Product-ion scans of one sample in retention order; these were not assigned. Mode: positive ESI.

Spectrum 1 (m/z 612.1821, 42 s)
#mz	Height
595.1561	17
593.8185	5
579.1193	13
556.3255	5
373.1751	5
357.0306	100
356.0182	34
355.0339	47
283.0946	4
280.9884	4
220.9919	8

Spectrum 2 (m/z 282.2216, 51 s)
#mz	Height
265.2027	100
264.2580	52
247.2585	47
240.7778	15
238.1390	3
226.1754	5
225.0165	3
223.1225	5
222.0325	3
212.0641	10
211.2211	5
208.1053	3
139.1266	3
137.1549	4
135.1813	3
128.1280	5
121.1050	4
114.0236	3

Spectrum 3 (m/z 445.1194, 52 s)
#mz	Height
436.6902	5
429.0837	100
428.1873	18
426.9064	21
402.8291	6
384.7109	3
357.0600	3
341.0569	5

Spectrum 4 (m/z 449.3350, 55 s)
#mz	Height
439.8394	15
438.4701	10
432.8507	50
431.9359	100
431.0060	76
408.6920	32
407.7981	25
405.8936	13
391.4012	11
386.7193	14
380.4190	10
372.1743	10
368.3641	19
329.2562	10
309.1811	10
142.1515	10
141.1182	22
108.9828	15

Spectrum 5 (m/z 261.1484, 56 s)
#mz	Height
244.1694	12
243.0746	89
230.9489	4
226.1534	5
225.2626	10
219.9037	43
219.0761	6
217.8681	100
216.8053	99
215.9286	14
205.1591	9
203.0992	6
200.9304	5
164.8524	5
162.9872	9
157.1694	17
155.0569	4
147.0796	3

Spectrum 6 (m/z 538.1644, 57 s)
#mz	Height
521.0942	100
519.8423	10
505.0679	35
496.7429	6
283.0803	9
282.0855	4
280.9796	8

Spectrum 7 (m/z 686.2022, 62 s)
#mz	Height
669.0539	23
667.7049	9
649.8783	5
642.7040	5
641.8743	5
640.9207	5
626.8201	5
623.9417	7
446.9772	6
431.0494	100
430.0961	28
429.0685	47
371.2109	7
357.1127	18
356.0855	5
355.0703	12
343.1946	5
341.0978	6

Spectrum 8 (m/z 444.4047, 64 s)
#mz	Height
435.1935	11
428.0873	7
427.1155	100
425.8495	14
403.7578	9
401.8620	10
400.8064	8
399.8654	15
399.1511	15
386.9449	7
386.0630	15
384.9132	7
384.0967	20
380.8571	7
363.8725	7
358.7118	11
338.8068	12
306.0030	9

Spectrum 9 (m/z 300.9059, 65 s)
#mz	Height
283.0541	26
260.8326	4
259.8421	46
256.9253	100
255.2278	5
253.0224	8
242.9362	5
240.2274	11
199.9856	3
191.1313	5
187.1723	3
159.1600	3

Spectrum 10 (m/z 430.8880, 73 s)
#mz	Height
412.9765	5
389.7355	3
320.8940	100
318.9044	50
210.8932	5
208.8796	11

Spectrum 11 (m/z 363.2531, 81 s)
#mz	Height
345.8843	7
344.8826	19
322.7985	3
321.8563	5
265.1378	19
247.0559	100
148.9042	19
99.1170	31

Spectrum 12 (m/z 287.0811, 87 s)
#mz	Height
270.2231	9
269.1714	20
243.0084	4
231.1349	8
227.2520	4
189.1877	3
177.0247	100

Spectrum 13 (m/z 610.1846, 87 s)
#mz	Height
418.9942	6
415.0367	9
400.9830	8
355.0697	100
344.9781	4
299.0612	17
285.0092	22
281.0507	16
239.0945	11
221.0842	27
149.0448	15

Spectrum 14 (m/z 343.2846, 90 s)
#mz	Height
326.7798	5
326.0742	8
325.0155	30
301.8238	19
299.2405	9
288.0903	6
287.1044	9
283.0777	4
280.8763	5
243.0866	26
231.0746	100
211.1044	3
199.0062	6
185.1455	9
173.1134	5
169.1160	3
118.9913	36
101.0089	8

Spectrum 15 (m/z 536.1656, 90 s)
#mz	Height
476.8692	3
415.0360	52
359.0279	17
355.0695	4
344.9762	24
341.0175	12
326.9656	5
299.0610	100
281.0505	79
239.0959	4
223.0634	11
221.0837	10
167.0551	13
149.0446	62
147.0656	5

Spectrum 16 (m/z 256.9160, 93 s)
#mz	Height
252.8935	5
234.8824	11
233.8996	100
215.8889	65
210.8840	4
192.8729	4
115.9641	8

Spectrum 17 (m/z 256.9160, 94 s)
#mz	Height
240.1225	6
239.1112	30
238.1267	5
233.9443	3
229.2643	6
216.9093	3
215.8332	100
215.1251	4
213.9327	8
212.8518	7
199.1168	5
183.1522	4

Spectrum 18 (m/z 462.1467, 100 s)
#mz	Height
445.1251	100
443.8161	10
421.8461	3
420.7803	11
418.8357	6
417.8447	5
399.2959	3

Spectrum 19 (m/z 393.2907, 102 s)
#mz	Height
376.7872	20
375.9706	43
375.1069	100
352.8474	31
351.8737	62
332.9472	12
315.2633	13
295.0792	14
281.1240	94
280.1613	89
263.2027	16
168.9994	20
168.0839	31
150.9960	42
149.9909	59
148.9525	93
115.0796	26
114.1522	17

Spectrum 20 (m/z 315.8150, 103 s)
#mz	Height
299.1230	41
298.0234	100
281.2289	15
274.8740	46
273.9585	16
271.9029	37
269.2383	16
256.8992	16
255.2827	18
244.0285	10
232.1212	9
228.0969	15
194.1883	18
187.1405	47
185.1268	14
161.1893	14
117.1415	48
116.0869	48

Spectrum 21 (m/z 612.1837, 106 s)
#mz	Height
417.0360	14
402.9827	15
357.0676	100
356.0711	39
355.0692	63
301.0580	12
299.0573	13
287.0076	19
285.0091	22
283.0493	9
282.0479	11
281.0510	16
239.0960	12
223.0805	15
222.0840	10
221.0839	34
149.0450	23
124.1482	6

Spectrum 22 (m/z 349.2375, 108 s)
#mz	Height
340.3309	5
332.8973	16
332.0076	32
331.1019	43
313.3620	12
308.8821	10
307.8211	33
289.1775	4
265.0225	4
251.2303	8
247.1787	100
242.1096	4
239.1890	4
233.0155	78
231.2018	4
227.1813	4
149.0087	38
99.1271	15

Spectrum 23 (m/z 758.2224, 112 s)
#mz	Height
741.7018	12
740.7651	21
739.9657	20
736.9763	10
713.8149	10
713.0720	6
695.0265	7
683.8066	6
503.1866	100
502.5623	16
429.0351	77
415.1458	10
355.1030	21
341.0650	22
280.9641	70
266.9392	7
264.9838	5
221.0443	6

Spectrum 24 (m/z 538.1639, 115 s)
#mz	Height
521.1089	100
519.9987	10
505.1477	32
283.0940	12
281.9828	4
280.9510	7

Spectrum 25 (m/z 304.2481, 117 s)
#mz	Height
287.0782	100
285.9030	9
279.0441	6
276.1748	11
272.2466	14
262.8509	49
261.8423	12
259.8452	14
259.0993	17
256.9984	10
248.2537	10
245.0947	12
221.2384	14
219.1858	10
196.1334	8
187.9651	8
135.1180	9
112.9572	13

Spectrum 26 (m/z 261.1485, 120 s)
#mz	Height
243.9976	10
243.0930	49
234.9705	8
233.2211	7
219.9536	50
218.9454	8
217.9274	100
216.8660	82
215.9406	6
177.1306	11
158.0970	4
157.0928	7
138.1096	4

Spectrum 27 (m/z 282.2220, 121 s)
#mz	Height
265.2221	100
264.1987	23
247.3086	49
241.2033	3
238.9322	4
223.1671	5
212.1868	5
209.1328	5
205.1743	6
198.1501	6
187.0266	4
170.2105	4
135.0540	3
125.1098	3
111.1349	6

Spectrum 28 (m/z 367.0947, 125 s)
#mz	Height
350.0214	5
349.0413	17
340.0614	45
332.3388	3
331.2242	4
326.0412	3
309.0169	100
117.1570	4

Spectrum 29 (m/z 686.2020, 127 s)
#mz	Height
669.2865	14
668.5569	16
667.7509	14
651.4922	5
649.0720	4
645.5795	4
644.5070	4
642.9671	4
626.5869	5
625.4009	12
446.1432	4
431.0755	100
430.0886	25
429.1141	39
357.0852	18
356.1761	7
355.1608	17
343.0878	15

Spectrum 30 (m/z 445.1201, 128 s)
#mz	Height
429.7027	3
429.0975	100
428.2458	15
427.4127	11
400.6986	5
387.1190	4
385.0146	4
368.9919	3
341.0340	5

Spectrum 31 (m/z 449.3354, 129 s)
#mz	Height
433.4968	9
432.7441	26
431.8520	100
431.0472	48
414.1618	9
413.1801	8
408.7908	34
407.8148	30
404.9345	7
393.2679	20
389.8342	12
369.0805	11
308.2246	7
291.2558	13
290.1239	28
274.0992	6
142.1762	7
109.0993	15

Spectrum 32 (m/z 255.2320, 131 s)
#mz	Height
237.8767	8
237.1274	100
219.2295	20
213.9200	12
209.1668	9
191.1742	4
177.1835	3
171.2047	4
149.1377	4
137.0568	4
123.1226	8

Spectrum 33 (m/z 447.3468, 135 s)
#mz	Height
432.0878	4
430.8794	32
429.8467	11
429.0386	23
403.8438	5
402.9285	4
307.1244	47
289.0823	100
148.9600	6
141.0664	62
85.1223	13

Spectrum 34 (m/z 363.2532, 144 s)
#mz	Height
345.9458	8
344.9575	15
321.7962	3
265.1389	25
247.0048	100
148.9539	16
99.0798	30

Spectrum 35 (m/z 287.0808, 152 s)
#mz	Height
270.1670	11
269.1077	37
251.1216	3
246.0003	5
243.1048	9
227.0451	4
225.0285	4
215.0873	9
188.9245	7
187.0354	7
177.1050	100

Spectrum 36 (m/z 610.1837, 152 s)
#mz	Height
418.9936	7
415.0382	7
400.9843	10
355.0699	100
344.9779	4
299.0617	19
285.0092	26
281.0512	16
266.9982	5
239.0945	11
228.1579	4
221.0842	27
149.0450	18
114.0915	12

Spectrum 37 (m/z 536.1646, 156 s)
#mz	Height
415.0357	40
359.0282	16
344.9761	24
341.0176	10
326.9640	7
299.0612	100
281.0506	78
239.0935	6
228.1578	3
225.0416	5
223.0633	12
221.0839	13
167.0553	10
149.0446	66
147.0645	3
114.0914	19

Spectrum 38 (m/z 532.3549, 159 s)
#mz	Height
532.3539	5
487.2964	30
431.2341	83
375.1716	100
319.1098	4

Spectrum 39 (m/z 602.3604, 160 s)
#mz	Height
585.2747	21
584.3600	23
580.6879	4
567.2599	4
566.0591	4
562.9924	4
558.2653	3
538.5342	5
489.3679	5
487.2833	100
465.1999	4
431.2746	4

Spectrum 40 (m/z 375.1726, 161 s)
#mz	Height
375.1719	36
319.1092	100
263.0467	69

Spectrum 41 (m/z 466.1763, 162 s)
#mz	Height
449.1482	10
393.0857	100
337.0231	18

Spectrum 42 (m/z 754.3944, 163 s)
#mz	Height
712.3247	5
644.9185	6
432.2278	11
431.2183	5
393.0732	8
375.1610	13
373.1474	6
341.6885	5
337.0089	7
268.1044	65
218.7783	5
159.8782	4
136.0619	100

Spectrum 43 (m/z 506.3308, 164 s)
#mz	Height
502.8779	4
489.3015	13
433.2407	62
432.2383	16
431.2153	4
391.7214	3
377.1774	100
376.1749	63
375.1764	7
337.0002	4
321.1154	6
320.1107	9
261.0201	3
220.7603	3
126.0218	3

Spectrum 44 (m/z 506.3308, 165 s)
#mz	Height
489.3611	100
488.3955	13
471.2969	8
453.1212	5
450.0338	7
419.2285	3
388.7771	4

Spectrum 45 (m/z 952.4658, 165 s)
#mz	Height
935.3514	100
934.4288	92
917.4512	31
916.7866	16
908.4554	25
907.4371	19
906.7343	18
897.2229	26
896.2782	23
861.1057	19
834.6335	29
832.5410	26
807.5098	31
747.3464	19
727.6102	19
679.4044	24
643.3363	16
419.3643	16

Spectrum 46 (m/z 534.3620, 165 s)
#mz	Height
489.3033	26
488.3025	4
433.2404	88
432.2371	36
377.1777	100
376.1750	92
375.1714	16
321.1115	4
320.1143	6
263.0364	4

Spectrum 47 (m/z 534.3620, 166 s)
#mz	Height
489.3083	100
488.3522	16
433.2475	16
432.2621	8

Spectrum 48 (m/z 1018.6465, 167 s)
#mz	Height
1001.4648	82
1000.5039	100
995.3619	44
994.6018	23
986.6095	24
957.8043	27
946.3817	24
906.5519	14
831.3337	17
813.1005	29
722.0182	16
632.6610	20
571.2103	15
570.3335	66
569.4619	24
533.9131	16
533.0433	45
405.3729	15

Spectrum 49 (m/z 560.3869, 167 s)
#mz	Height
552.4694	12
551.5723	19
550.4836	8
543.3974	100
542.4121	46
525.4550	14
518.7878	8
515.0578	20
509.8929	10
504.1164	8
500.4215	8
497.3791	15
487.3537	68
485.5700	9
431.3157	25
417.2889	18
388.2822	6
335.2073	8

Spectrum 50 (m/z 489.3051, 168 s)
#mz	Height
433.2406	18
432.2370	5
377.1778	100
376.1753	61
375.1729	8
321.1143	11
320.1122	14
319.1095	5

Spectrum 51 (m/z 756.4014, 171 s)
#mz	Height
749.4807	43
739.3792	27
738.4906	100
737.6664	46
734.2993	40
728.5327	23
696.4979	30
694.1290	28
619.6554	32
571.4584	20
545.2181	52
535.1107	21
531.0927	22
490.4508	20
468.3250	21
418.1764	19
392.3468	26
351.2628	21

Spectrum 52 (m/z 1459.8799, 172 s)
#mz	Height
1443.5044	36
1442.8019	55
1441.9149	63
1435.8442	44
1414.9436	66
1413.7091	36
1407.8326	89
1405.7532	100
1400.7551	85
1400.0776	55
1397.6532	84
1396.6506	39
1338.7877	76
1055.2841	38
1037.7070	35
1028.2288	32
973.4866	77
564.1046	67

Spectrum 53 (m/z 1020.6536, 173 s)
#mz	Height
965.4247	16
956.4393	15
901.0001	17
864.2617	14
846.6459	13
758.5076	15
695.9639	14
676.7128	14
577.8348	14
536.2061	18
535.0722	17
534.0784	100
533.0797	81
375.1550	52
351.1733	13
191.9828	14
122.1049	13
106.1444	14

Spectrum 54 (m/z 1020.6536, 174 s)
#mz	Height
1005.5304	12
1003.6970	28
1002.3690	100
1001.5874	22
987.4871	10
985.8113	13
983.9858	12
976.0161	10
965.7081	9
964.4956	34
963.3392	22
944.7927	18
922.6816	9
909.4243	12
726.9237	10
607.5461	9
534.0686	70
533.1702	70

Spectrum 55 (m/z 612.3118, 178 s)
#mz	Height
605.3969	9
604.0128	8
599.9581	10
598.1270	9
595.7543	9
593.5865	6
584.3926	12
568.6162	12
567.4197	24
556.1530	7
554.1744	44
544.0230	10
521.1694	6
487.3907	100
478.2649	6
431.4733	6
282.0513	6
221.1691	6

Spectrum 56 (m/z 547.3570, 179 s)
#mz	Height
538.0311	40
530.3991	86
529.1594	100
515.0263	15
507.4894	32
503.4506	14
488.2810	15
487.2875	25
475.4785	26
473.3497	18
459.2367	15
452.7814	13
430.3404	13
405.2298	16
369.3462	18
341.1436	76
295.0804	19
177.0627	28

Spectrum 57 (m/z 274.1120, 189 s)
#mz	Height
274.1118	100
214.0766	7
213.0730	2
196.1123	1
142.0699	10
139.0576	7

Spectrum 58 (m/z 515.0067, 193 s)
#mz	Height
268.9979	51
186.9950	100
104.9923	34

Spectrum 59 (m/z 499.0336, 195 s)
#mz	Height
366.0220	4
268.9981	44
265.8949	3
253.0240	14
252.9585	7
238.9438	21
186.9952	100
171.0211	15
128.9536	12
104.9924	67

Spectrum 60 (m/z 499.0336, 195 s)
#mz	Height
455.0725	7
432.9968	7
416.9861	100
350.9176	11
334.9189	29
269.0291	4

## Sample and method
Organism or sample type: Homo sapiens
Acquired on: LTQ Orbitrap Velos
Strain: Calu-3
Treatment: mock infection
Material: cultured lung cells, lipid extract
Extract: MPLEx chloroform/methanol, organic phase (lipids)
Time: 48 h
Method: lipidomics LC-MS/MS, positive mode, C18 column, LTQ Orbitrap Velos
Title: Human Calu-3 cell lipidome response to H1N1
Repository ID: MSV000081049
